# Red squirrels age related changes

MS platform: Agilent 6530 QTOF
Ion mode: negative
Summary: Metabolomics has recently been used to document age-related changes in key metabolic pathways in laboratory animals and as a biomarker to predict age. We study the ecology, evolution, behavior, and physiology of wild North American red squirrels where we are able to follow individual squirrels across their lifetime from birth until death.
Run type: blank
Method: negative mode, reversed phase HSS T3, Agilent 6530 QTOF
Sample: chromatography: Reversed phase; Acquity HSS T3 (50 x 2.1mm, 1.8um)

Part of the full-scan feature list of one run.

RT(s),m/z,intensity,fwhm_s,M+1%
1200,335.222,5.1e3,4,23
1201,542.333,2.4e3,8,48
1201,651.484,6.6e3,4,39
1202,611.291,2.1e3,7,55
1202,239.127,2.1e3,4,-
1202,624.260,2.0e3,5,-
1202,301.095,1.6e3,4,-
1202,604.204,4.4e3,6,39
1202,300.066,2.1e3,6,-
1202,642.178,2.1e3,6,37
1202,627.375,1.9e3,5,55
1202,171.139,1.7e3,4,-
1203,640.180,1.9e3,6,-
1203,614.232,1.7e3,6,-
1203,495.291,1.7e3,7,-
1203,290.038,1.5e3,6,-
1204,242.947,1.7e3,10,-
1204,641.355,3.5e3,6,46
1205,134.893,3.0e3,10,-
1207,205.840,3.7e3,59,-
1208,335.222,7.8e3,5,25
1208,528.180,6.8e3,5,31
1210,517.307,1.8e3,6,-
1210,180.973,2.7e3,341,-
1210,265.853,1.4e3,15,-
1211,566.277,2.2e3,10,-
1211,145.928,1.3e3,26,-
1212,375.188,1.7e3,9,27
1212,136.893,1.4e3,26,-
1213,201.889,1.6e3,62,-
1213,249.186,3.0e3,4,14
1213,217.865,1.4e3,29,-
1213,435.275,1.4e3,5,-
1213,343.156,1.4e3,5,-
1214,345.134,5.9e3,5,18
1214,627.376,3.1e3,5,54
1214,309.207,2.4e3,5,-
1214,255.822,2.0e3,54,-
1214,413.121,1.3e3,6,-
1214,255.630,1.3e3,2,-
1214,335.105,2.0e3,5,-
1214,269.839,1.6e3,61,-
1214,279.867,1.4e3,29,-
1214,556.318,1.3e3,7,33
1215,311.222,4.3e3,5,20
1215,257.819,1.7e3,57,-
1215,245.067,1.6e3,26,-
1215,215.870,2.0e3,45,-
1216,528.178,1.5e3,5,-
1216,207.836,3.2e3,60,-
1217,271.835,1.8e3,16,-
1217,289.122,1.7e3,20,-
1218,604.325,4.0e3,4,33
1219,430.294,2.2e3,5,40
1219,134.864,1.5e3,9,-
1220,391.285,5.1e3,5,31
1220,437.291,2.5e3,5,33
1220,597.201,2.4e3,3,-
1220,607.149,2.0e3,5,32
1220,587.166,2.0e3,5,30
1220,591.176,1.8e3,5,37
1222,283.191,6.8e3,5,17
1223,627.374,9.0e3,10,40
1223,447.262,1.9e3,5,-
1223,295.191,2.5e3,6,21
1224,281.139,5.5e3,5,17
1224,313.238,5.1e3,5,22
1224,349.127,3.0e3,4,-
1224,397.223,2.0e3,5,-
1224,195.139,5.5e3,5,21
1225,289.121,1.5e3,3,-
1227,481.282,3.5e3,4,-
1227,271.192,1.4e3,3,-
1227,257.131,5.9e3,5,15
1228,604.324,2.3e3,5,42
1228,503.325,1.4e3,5,34
1229,239.163,1.3e3,5,-
1229,289.129,1.3e3,5,-
1230,484.284,8.2e3,5,31
1230,548.231,6.8e3,5,39
1230,919.603,6.1e3,4,61
1230,584.281,4.4e3,6,36
1230,160.842,2.8e3,37,21
1230,578.263,2.7e3,5,45
1230,574.249,2.3e3,5,38
1230,573.171,2.2e3,4,-
1230,575.170,1.6e3,3,-
1230,508.263,4.4e3,3,30
1230,507.262,3.5e3,3,-
1230,495.261,1.4e3,6,33
1231,652.271,1.5e3,6,28
1232,528.180,8.5e3,5,39
1232,608.344,7.9e3,6,43
1233,134.864,1.5e3,8,-
1233,190.927,1.5e3,33,-
1233,119.908,2.1e3,45,-
1233,491.289,1.6e3,4,-
1233,271.834,1.5e3,40,-
1233,533.331,1.4e3,5,-
1234,405.229,2.1e3,4,-
